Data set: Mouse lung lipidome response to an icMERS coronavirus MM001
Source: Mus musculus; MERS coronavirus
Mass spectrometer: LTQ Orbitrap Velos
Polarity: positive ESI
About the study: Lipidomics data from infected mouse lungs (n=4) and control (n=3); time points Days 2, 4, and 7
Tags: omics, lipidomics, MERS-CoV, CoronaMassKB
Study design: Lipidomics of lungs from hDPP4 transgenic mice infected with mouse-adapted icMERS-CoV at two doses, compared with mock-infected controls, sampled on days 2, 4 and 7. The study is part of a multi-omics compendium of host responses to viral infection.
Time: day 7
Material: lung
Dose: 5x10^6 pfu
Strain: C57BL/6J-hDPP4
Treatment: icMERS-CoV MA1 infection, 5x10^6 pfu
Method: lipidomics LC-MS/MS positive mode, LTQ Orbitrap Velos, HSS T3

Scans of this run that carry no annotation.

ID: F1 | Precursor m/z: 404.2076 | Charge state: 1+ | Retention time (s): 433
Product m/z  Relative intensity
155.1629  3
295.2732  3
303.2908  5
332.2427  7
341.2919  11
344.3490  3
358.3300  3
359.2203  14
369.2305  6
385.2966  4
386.3583  35
387.3182  100

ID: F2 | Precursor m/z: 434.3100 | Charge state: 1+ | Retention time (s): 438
Product m/z  Relative intensity
113.1537  3
123.0512  5
142.9829  4
246.1976  3
283.1648  4
292.2195  23
303.2482  4
311.2547  3
322.3015  5
332.3340  4
350.3190  7
353.3294  13
360.3176  4
371.2258  21
374.2635  7
375.3317  5
376.3047  41
388.2467  19
389.2335  100
392.2963  42
398.4126  4
402.2555  5
415.3963  4
416.3052  46
417.2543  12

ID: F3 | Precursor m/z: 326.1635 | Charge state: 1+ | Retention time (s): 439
Product m/z  Relative intensity
109.1209  7
122.9621  5
137.1521  4
153.1787  3
154.1378  8
155.1614  4
172.1823  10
183.1390  4
210.2183  9
225.2219  3
228.1644  30
243.1888  17
263.2050  4
267.2928  5
268.2334  5
270.3067  4
280.2809  6
281.1806  15
282.3531  4
283.2577  4
284.2791  9
291.2567  5
294.2322  7
295.3072  4
298.1468  4
308.2204  74
309.2877  28
326.1620  100

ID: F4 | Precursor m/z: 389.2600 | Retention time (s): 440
Product m/z  Relative intensity
105.0767  19
106.1235  16
138.1779  7
187.1890  6
223.2479  6
233.0946  6
243.1923  7
265.1425  6
276.2225  28
282.1086  7
283.2414  12
305.2625  8
307.1889  12
315.2844  9
316.3222  6
325.3117  11
326.2339  90
329.2126  8
331.3243  12
333.2079  35
343.2775  13
344.2338  40
345.3263  8
348.2787  8
353.2363  11
357.2478  7
371.3127  100
372.3001  62

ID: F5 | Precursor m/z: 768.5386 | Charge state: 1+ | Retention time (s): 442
Product m/z  Relative intensity
318.0576  9
361.8179  16
390.2010  13
393.3960  31
485.3921  12
528.3782  10
558.5911  13
619.8985  19
627.6752  47
628.4683  12
666.6158  20
669.2903  11
678.1760  10
679.5166  23
682.4954  18
697.4076  61
708.4692  21
709.6605  12
710.5054  25
715.6665  25
730.6544  13
732.3160  14
733.5651  47
736.3661  12
750.3143  49
750.9279  42
751.5598  100
759.9586  39

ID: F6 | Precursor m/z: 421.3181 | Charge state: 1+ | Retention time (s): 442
Product m/z  Relative intensity
376.2603  11
377.2631  100

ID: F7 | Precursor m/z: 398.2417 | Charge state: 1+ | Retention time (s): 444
Product m/z  Relative intensity
195.2244  4
255.1734  10
299.1927  5
300.3539  8
317.3497  4
326.3329  5
335.2769  15
338.1127  7
340.3847  6
353.3359  13
362.2257  5
363.2665  10
380.3507  100
381.3601  25

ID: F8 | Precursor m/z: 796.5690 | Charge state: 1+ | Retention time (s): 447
Product m/z  Relative intensity
251.1911  6
265.1914  6
273.7443  10
283.1836  5
494.6611  6
521.5248  6
528.4072  5
537.1173  7
559.7603  6
564.4237  6
598.1276  5
670.3654  9
678.3433  12
680.4792  8
696.7158  5
723.6698  7
744.2319  11
749.2904  10
752.4780  5
753.7089  12
760.3621  5
761.4524  22
762.3008  5
779.0178  100
779.7742  42
780.7251  5
787.5967  9
788.2083  7

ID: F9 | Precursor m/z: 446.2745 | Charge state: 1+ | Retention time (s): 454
Product m/z  Relative intensity
92.9530  31
111.0638  30
121.0413  31
129.0540  47
135.8950  33
157.1493  30
201.1118  100
202.1157  63
276.1811  35
293.0000  33
293.1699  39
375.2086  32
393.8442  33
402.2214  35

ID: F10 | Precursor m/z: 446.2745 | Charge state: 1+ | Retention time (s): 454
Product m/z  Relative intensity
141.0395  3
289.2426  3
401.3173  14
402.2976  100
429.3851  15
430.3812  3

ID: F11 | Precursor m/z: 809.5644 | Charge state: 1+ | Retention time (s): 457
Product m/z  Relative intensity
359.7136  8
376.3850  7
412.1474  4
416.3031  13
432.2796  12
433.3604  8
434.2481  100
451.3265  4
457.2935  6
473.2998  6
481.6600  5
526.4805  6
624.6821  7
647.6796  7
703.4875  4
710.3638  8
711.4066  11
747.4260  6
749.6030  5
751.2351  7
764.8341  9
765.6136  5
766.7595  7
773.5505  8
777.4547  7
791.5198  26
792.5938  17
794.1934  9

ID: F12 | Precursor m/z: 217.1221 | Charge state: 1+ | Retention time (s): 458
Product m/z  Relative intensity
97.1142  5
133.1096  9
135.0214  3
155.0995  13
158.1502  15
171.1299  10
173.1889  45
175.1958  37
176.1471  74
189.2061  47
189.9498  6
199.1262  100
200.1652  12
215.1830  3

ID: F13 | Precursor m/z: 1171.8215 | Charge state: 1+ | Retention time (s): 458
Product m/z  Relative intensity
253.2788  20
635.8645  59
789.4159  51
791.3204  12
803.4038  25
863.6415  73
891.7661  21
1004.2314  41
1104.4634  100
1153.3617  77
1154.9805  36
1155.6434  66
1169.4935  24

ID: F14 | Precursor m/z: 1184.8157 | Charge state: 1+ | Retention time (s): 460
Product m/z  Relative intensity
246.1128  21
536.4050  56
582.0634  53
596.5454  51
757.3868  84
765.3257  56
785.9821  64
813.8787  96
818.4767  36
831.5894  17
848.6829  55
860.5085  42
873.7451  61
971.1742  21
979.3057  56
1029.4489  60
1047.5813  100
1048.8794  29
1081.3721  72
1108.6208  80
1153.1646  50
1167.2306  44

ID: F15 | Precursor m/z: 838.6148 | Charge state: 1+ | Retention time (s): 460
Product m/z  Relative intensity
495.3267  3
652.7433  8
653.6870  100
802.5409  7
803.4712  7
806.4791  7
820.7611  20
821.6379  10
829.9824  3

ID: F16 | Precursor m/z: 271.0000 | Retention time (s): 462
Product m/z  Relative intensity
72.0882  8
226.0323  100
226.9146  6
235.2744  10
253.2701  21

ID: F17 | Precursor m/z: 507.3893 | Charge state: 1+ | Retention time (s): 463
Product m/z  Relative intensity
132.1071  100
376.3834  35
444.5387  4
447.3337  6
449.3833  6
462.4200  5
471.4526  4
475.4763  4
489.4119  16
490.3499  6

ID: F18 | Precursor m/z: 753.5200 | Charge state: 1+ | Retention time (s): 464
Product m/z  Relative intensity
91.0022  6
91.8732  6
117.0636  5
133.0859  8
159.8541  7
167.0443  7
215.1579  8
222.0850  7
268.1518  7
293.1729  8
323.1399  6
348.1531  6
362.1176  6
376.2598  64
377.2626  100
378.2664  72
708.6260  7
735.3702  7

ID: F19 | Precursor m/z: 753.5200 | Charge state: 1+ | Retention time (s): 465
Product m/z  Relative intensity
376.3383  60
377.3492  100
378.3444  59
735.5232  4

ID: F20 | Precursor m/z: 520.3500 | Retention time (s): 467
Product m/z  Relative intensity
104.1070  4
113.0598  100
133.0860  17
145.1342  4
167.9935  4
177.1120  4
184.0733  11
264.2675  6
502.4962  5

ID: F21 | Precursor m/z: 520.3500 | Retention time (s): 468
Product m/z  Relative intensity
113.0385  8
145.0924  10
185.0757  3
373.3038  10
431.1740  4
460.4030  19
485.3765  4
502.4347  54
503.3584  100

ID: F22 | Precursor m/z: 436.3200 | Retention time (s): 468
Product m/z  Relative intensity
156.9634  3
229.0415  3
252.0872  4
352.1861  32
353.1702  4
376.2596  11
377.2626  100
378.2659  8
418.2967  5

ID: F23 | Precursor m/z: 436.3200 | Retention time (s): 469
Product m/z  Relative intensity
251.2262  4
334.2647  10
352.3668  7
353.3870  5
376.3619  27
377.3229  100
378.2927  15
391.3162  13
400.3558  4
401.3852  3
404.3170  3
418.3143  42
419.3866  19
427.9346  12

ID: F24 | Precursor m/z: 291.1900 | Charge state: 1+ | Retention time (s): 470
Product m/z  Relative intensity
135.1466  3
137.0939  3
149.0729  21
165.2036  3
169.1295  7
175.1944  4
177.1330  10
179.2080  3
189.2171  8
191.2348  5
209.1841  81
215.1713  5
217.2676  7
218.2671  14
219.2585  3
233.2232  15
235.2269  9
245.2981  15
249.2556  4
263.2334  10
273.3410  100
274.3102  47
275.2527  7

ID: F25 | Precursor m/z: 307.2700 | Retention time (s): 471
Product m/z  Relative intensity
123.1286  8
140.1511  64
151.1670  3
169.2080  4
251.3000  5
261.2749  9
270.9573  100
279.3224  4
289.3237  94
290.2564  10
299.0091  22

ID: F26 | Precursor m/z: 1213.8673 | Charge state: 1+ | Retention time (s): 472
Product m/z  Relative intensity
512.7729  11
562.4855  100
784.8490  50
850.5259  60
877.4944  62
927.5278  55
967.3777  88
1014.4460  25
1111.0342  21
1163.7655  47
1170.7202  57
1177.9615  65
1182.5120  64

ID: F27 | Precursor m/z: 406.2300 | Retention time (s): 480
Product m/z  Relative intensity
220.1079  24
221.0920  4
239.1026  15
276.1705  6
277.1551  5
294.1814  13
304.1657  43
305.1497  4
322.1765  74
323.1603  20
378.2389  16
388.2238  7
406.2339  100

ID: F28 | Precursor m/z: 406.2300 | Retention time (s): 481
Product m/z  Relative intensity
220.1886  11
221.1434  3
276.2498  5
304.2254  80
305.2035  11
322.2621  19
323.2224  53
378.3107  34
388.2676  100

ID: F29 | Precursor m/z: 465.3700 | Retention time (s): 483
Product m/z  Relative intensity
227.2095  3
250.2287  3
363.2988  5
364.2518  4
375.3139  9
376.3565  57
377.3519  55
378.3350  100
381.3894  6
389.3531  4
391.3585  4
393.3076  4
402.4247  6
405.3265  15
407.1590  6
420.3651  28
421.4370  7
433.3456  5
447.2793  46
448.3060  14
456.9174  11

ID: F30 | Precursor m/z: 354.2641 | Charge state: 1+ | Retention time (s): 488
Product m/z  Relative intensity
165.1351  4
180.2137  8
196.1862  21
197.1688  3
283.3015  13
291.2420  4
301.2787  97
319.3188  100
336.3416  79
337.3180  4

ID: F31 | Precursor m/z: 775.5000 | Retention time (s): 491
Product m/z  Relative intensity
398.3405  57
399.3397  100
400.3401  58

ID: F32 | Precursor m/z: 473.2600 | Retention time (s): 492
Product m/z  Relative intensity
169.1231  13
187.1575  7
333.1216  7
341.2586  7
353.4057  6
355.4336  6
357.3969  7
371.4423  9
373.4342  5
375.2803  25
376.3908  21
397.4317  5
399.4211  7
413.2771  11
414.2680  6
415.3545  11
417.2516  17
427.3260  9
428.6915  5
437.3824  13
438.3737  6
441.3074  10
454.5149  9
455.3813  100
456.3301  41
461.9636  25
464.6833  26
467.3820  15

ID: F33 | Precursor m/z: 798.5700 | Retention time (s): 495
Product m/z  Relative intensity
230.0189  33
311.1559  9
382.2831  14
465.4259  15
524.3561  9
573.4756  11
582.4288  9
583.5646  9
596.5658  11
612.3334  9
632.3890  14
671.8951  15
700.8706  10
704.9097  10
710.4565  12
711.5818  12
713.2728  11
725.2173  10
735.6908  14
737.6685  8
740.4991  8
741.6833  29
745.3109  8
754.6388  39
762.5448  9
780.5298  100
781.6278  58
790.0615  17

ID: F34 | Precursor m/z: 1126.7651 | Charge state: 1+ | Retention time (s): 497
Product m/z  Relative intensity
506.2893  18
539.3497  21
732.3723  25
740.7106  5
815.1940  30
895.9584  35
954.6180  13
959.7191  26
1067.5483  19
1083.2288  14
1099.3458  9
1108.9841  100
1118.0165  25
1126.7606  91

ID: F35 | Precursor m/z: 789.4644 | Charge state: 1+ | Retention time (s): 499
Product m/z  Relative intensity
353.1429  4
414.3015  100
415.3615  4
452.7854  3
453.4309  6
509.5314  4
538.7139  5
603.8573  6
604.6515  68
605.5917  4
649.2384  10
683.8357  11
691.5742  5
706.4028  5
710.1395  4
726.5925  4
728.8892  5
745.1315  5
753.5231  7
754.4149  4
757.4789  4
758.2454  5
759.7130  4
771.5088  27
772.5720  54
776.2841  4
780.7142  46
781.8146  4

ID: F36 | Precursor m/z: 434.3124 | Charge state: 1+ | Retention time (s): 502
Product m/z  Relative intensity
123.0247  15
124.9183  14
137.1664  11
171.1766  19
220.2607  17
237.2198  15
244.2794  14
250.2573  31
276.3369  13
288.3428  11
303.2557  29
314.1810  12
316.3459  11
317.2915  14
323.3288  28
336.0257  28
355.3655  15
360.1183  13
363.3003  17
371.4226  53
374.1362  23
375.3782  100
398.4510  78
399.4714  24
406.6776  21
415.7979  48
417.5139  98
426.0026  22

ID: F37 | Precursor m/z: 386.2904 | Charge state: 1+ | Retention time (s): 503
Product m/z  Relative intensity
95.1099  11
109.0895  16
123.0975  6
133.1484  4
145.0061  18
157.0744  4
165.2000  34
183.1544  63
189.2276  32
207.1939  33
225.1919  9
227.2217  4
243.0781  6
255.1303  21
270.3230  4
288.2293  8
305.3312  14
309.2473  26
323.2273  79
326.3832  8
327.2457  71
328.2953  27
341.2560  43
350.3582  11
351.3313  14
354.2618  6
368.3316  100
369.2504  32

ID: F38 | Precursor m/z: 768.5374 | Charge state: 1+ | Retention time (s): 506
Product m/z  Relative intensity
184.0665  14
294.3163  17
327.3277  14
393.3762  46
442.6584  11
470.3659  10
473.4666  14
484.1695  10
486.5909  9
512.9573  11
520.5359  14
546.6531  22
559.4129  44
587.5737  19
591.4581  13
614.3905  14
621.4729  11
627.4624  40
628.5737  20
669.8079  13
670.6333  10
709.2290  10
725.4652  46
728.1744  37
734.3466  15
749.9846  13
751.8076  100
760.1488  52

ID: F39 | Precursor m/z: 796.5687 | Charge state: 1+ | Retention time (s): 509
Product m/z  Relative intensity
177.1011  10
199.2207  23
207.8724  18
221.2805  17
251.8716  17
271.2080  12
273.0297  11
384.3194  13
450.3934  10
471.9074  14
486.5515  10
582.7345  10
609.5723  9
625.6650  9
626.8676  11
632.3934  11
656.3733  13
679.8396  11
696.8918  9
706.3573  10
728.7296  14
738.3074  15
741.9011  18
748.7463  14
761.2384  23
778.5005  40
779.4690  100
787.5536  12

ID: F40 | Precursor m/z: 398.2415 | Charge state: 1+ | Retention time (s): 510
Product m/z  Relative intensity
223.2483  3
255.2621  6
269.2173  19
270.1759  7
282.3508  7
299.2708  11
300.2106  16
317.3834  4
323.3499  4
324.3116  4
335.2990  16
338.3994  4
339.2846  3
345.3285  5
353.3557  10
354.3328  4
363.3612  9
379.3588  7
380.2788  100
381.3145  18

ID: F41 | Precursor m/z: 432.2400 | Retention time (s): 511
Product m/z  Relative intensity
320.8097  5
323.0085  5
369.3369  7
374.3851  5
387.2845  17
414.4045  21
415.3688  100

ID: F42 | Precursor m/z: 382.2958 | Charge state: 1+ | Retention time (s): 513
Product m/z  Relative intensity
161.1832  3
165.1540  5
182.8652  4
203.0892  3
265.2888  3
283.3509  8
284.2562  9
301.2926  26
308.1844  10
319.2557  27
322.3914  7
323.3998  4
324.3454  5
337.3177  18
338.3679  4
346.3707  8
350.3655  7
364.3336  100
365.3318  42
382.2950  66

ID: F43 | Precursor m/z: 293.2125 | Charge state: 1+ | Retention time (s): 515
Product m/z  Relative intensity
123.1459  6
147.1851  6
165.1928  4
167.0992  3
177.2249  3
205.2236  3
209.1881  51
210.1743  14
223.1479  5
233.1299  7
235.2889  9
237.2118  5
239.2594  10
247.2703  7
249.1719  3
251.2537  3
257.2869  26
275.2659  100
276.2635  4

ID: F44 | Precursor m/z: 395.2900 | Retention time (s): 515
Product m/z  Relative intensity
123.0804  4
123.1168  4
155.1067  3
187.0059  9
225.1119  32
325.2505  3
342.2794  3
343.2644  5
359.2195  45
360.2894  5
377.2589  5
378.2658  100

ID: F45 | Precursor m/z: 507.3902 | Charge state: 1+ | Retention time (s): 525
Product m/z  Relative intensity
132.1193  100
132.9576  4
376.3329  9
406.3664  5
414.8289  25
447.3803  7
449.4001  12
462.3951  8
489.4236  25
490.3754  6
498.9410  4
501.4764  3

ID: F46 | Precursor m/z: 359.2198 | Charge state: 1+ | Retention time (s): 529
Product m/z  Relative intensity
169.2146  5
171.2222  7
187.2146  9
191.1465  55
192.1581  53
205.1379  11
219.1875  23
235.1606  9
251.1739  3
261.1909  4
271.2201  4
275.2726  4
299.3516  6
302.2979  22
303.2711  36
313.3557  8
314.2820  27
323.2533  5
341.2800  100
342.2642  9

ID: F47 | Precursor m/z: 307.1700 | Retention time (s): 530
Product m/z  Relative intensity
139.0783  4
140.9776  4
205.1781  4
223.1357  79
224.1084  25
231.2665  3
247.2558  4
249.2764  12
251.2283  17
261.2727  9
270.9494  61
279.3380  8
289.2597  100
290.2452  5
298.8854  8

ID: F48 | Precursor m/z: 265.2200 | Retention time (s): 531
Product m/z  Relative intensity
109.1257  12
119.1362  3
123.1389  19
125.0397  4
127.1398  9
133.1553  5
137.1791  17
149.0940  12
151.1444  19
155.1129  3
159.1529  4
165.1856  8
167.1877  9
169.0167  6
173.2260  6
181.1521  14
183.2268  3
189.1920  10
195.2278  21
205.2476  14
206.2115  5
209.2140  24
223.2365  8
229.2539  56
233.2311  3
247.2518  100
248.0838  4

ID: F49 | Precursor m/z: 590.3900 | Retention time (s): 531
Product m/z  Relative intensity
102.0676  17
111.0443  5
117.0910  7
121.0649  14
124.0806  10
131.0702  11
133.0860  100
146.0936  7
147.0806  7
155.0988  5
165.0910  9
169.0863  4
175.0966  6
177.1120  38
183.1017  6
187.0964  84
199.1247  7
201.1119  20
221.1380  10
227.1279  5
241.1435  31
247.2054  12
291.2318  16
373.1857  33
387.2017  15
427.2328  10
501.2282  4
573.2899  62

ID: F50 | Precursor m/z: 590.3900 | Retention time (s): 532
Product m/z  Relative intensity
221.2260  3
291.2610  3
335.3367  4
350.0201  3
388.0909  3
542.9097  58
555.4622  5
572.6016  5
573.4326  100
578.9525  3
582.1113  33
584.8693  5

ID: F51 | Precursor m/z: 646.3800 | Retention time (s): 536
Product m/z  Relative intensity
201.1399  6
329.2445  3
401.2990  13
529.3680  22
583.4943  5
601.4518  100
